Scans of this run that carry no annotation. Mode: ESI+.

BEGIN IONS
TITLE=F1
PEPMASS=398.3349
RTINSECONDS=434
98.0648 4
128.0750 6
138.1329 11
156.0692 6
184.1376 28
185.1382 4
230.1398 5
352.3241 100
353.3277 22
END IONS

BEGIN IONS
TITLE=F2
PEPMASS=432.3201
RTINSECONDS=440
119.0892 5
133.0714 5
172.1162 21
200.1117 15
218.1220 44
219.1297 4
246.1164 6
386.3065 100
387.3099 24
432.3141 8
END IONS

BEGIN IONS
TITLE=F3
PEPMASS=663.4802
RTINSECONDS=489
268.2684 22
299.2599 23
523.4715 100
524.4763 70
END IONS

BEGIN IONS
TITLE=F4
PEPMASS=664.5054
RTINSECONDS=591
109.1051 5
207.2147 6
225.2241 5
268.2695 13
269.2735 5
299.2604 13
521.4551 9
522.4565 6
523.4725 100
524.4772 44
525.4788 6
END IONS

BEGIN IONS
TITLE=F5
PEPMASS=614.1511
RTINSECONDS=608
149.0500 12
167.0586 14
207.0382 12
208.0339 7
223.0673 45
224.0710 17
225.0489 47
226.0488 16
227.0436 8
267.0026 29
268.0036 5
268.9895 11
281.0561 8
285.0139 67
286.0129 22
287.0085 20
299.0642 37
300.0631 18
301.0641 14
303.0249 13
341.0220 13
355.0711 100
356.0716 46
357.0686 24
359.0293 40
360.0303 8
361.0319 6
373.0816 12
END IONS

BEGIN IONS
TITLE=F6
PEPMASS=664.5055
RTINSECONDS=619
95.0906 6
123.1217 5
207.2189 4
225.2238 5
268.2651 16
299.2637 13
521.4548 5
523.4728 100
524.4745 33
525.4775 6
END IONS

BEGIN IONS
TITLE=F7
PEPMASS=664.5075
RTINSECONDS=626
268.2656 12
299.2604 13
521.4542 4
523.4720 100
524.4720 38
525.4796 6
END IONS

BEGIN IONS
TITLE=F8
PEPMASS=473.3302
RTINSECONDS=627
249.0710 20
305.1326 51
306.1376 10
361.1942 100
362.1971 18
363.1985 5
417.2584 7
END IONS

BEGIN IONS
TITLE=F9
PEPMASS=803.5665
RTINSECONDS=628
301.1433 12
413.2656 100
414.2695 20
END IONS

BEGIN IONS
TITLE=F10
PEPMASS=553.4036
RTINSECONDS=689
263.1967 9
313.1835 100
314.1881 19
315.1852 4
551.3701 5
553.4001 15
END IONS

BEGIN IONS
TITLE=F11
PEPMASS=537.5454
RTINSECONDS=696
281.2979 13
282.2822 100
283.2849 13
299.3078 14
END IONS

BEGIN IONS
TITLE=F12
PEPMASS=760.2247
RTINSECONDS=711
147.0689 9
149.0506 17
167.0617 14
221.0876 12
223.0721 18
225.0469 32
226.0478 8
239.0982 33
240.0995 8
281.0555 36
282.0538 8
285.0148 19
299.0652 100
300.0635 28
301.0622 12
341.0181 17
344.9819 12
355.0714 58
356.0727 21
357.0725 10
359.0285 60
360.0313 27
361.0287 14
415.0361 31
416.0367 10
417.0367 9
429.0883 16
430.0907 10
END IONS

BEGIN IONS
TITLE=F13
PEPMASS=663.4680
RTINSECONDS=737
307.1087 5
327.0853 7
328.0880 4
383.1400 17
439.2037 39
440.2094 9
495.2663 100
496.2707 30
497.2734 4
551.3265 52
552.3331 17
553.3304 5
607.3876 12
608.3918 5
END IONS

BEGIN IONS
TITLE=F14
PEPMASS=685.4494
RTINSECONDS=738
496.2674 77
497.2704 78
552.3304 87
553.3380 100
END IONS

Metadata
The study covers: Xanthomonas retroflexus, Paenibacillus amylolyticus
MS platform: microTOF LC
Preparation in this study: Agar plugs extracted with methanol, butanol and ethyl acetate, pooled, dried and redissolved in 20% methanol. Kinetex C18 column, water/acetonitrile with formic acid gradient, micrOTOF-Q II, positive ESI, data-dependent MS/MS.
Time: 48 h
Extract: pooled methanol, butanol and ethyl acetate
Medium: 50% tryptic soy agar
Data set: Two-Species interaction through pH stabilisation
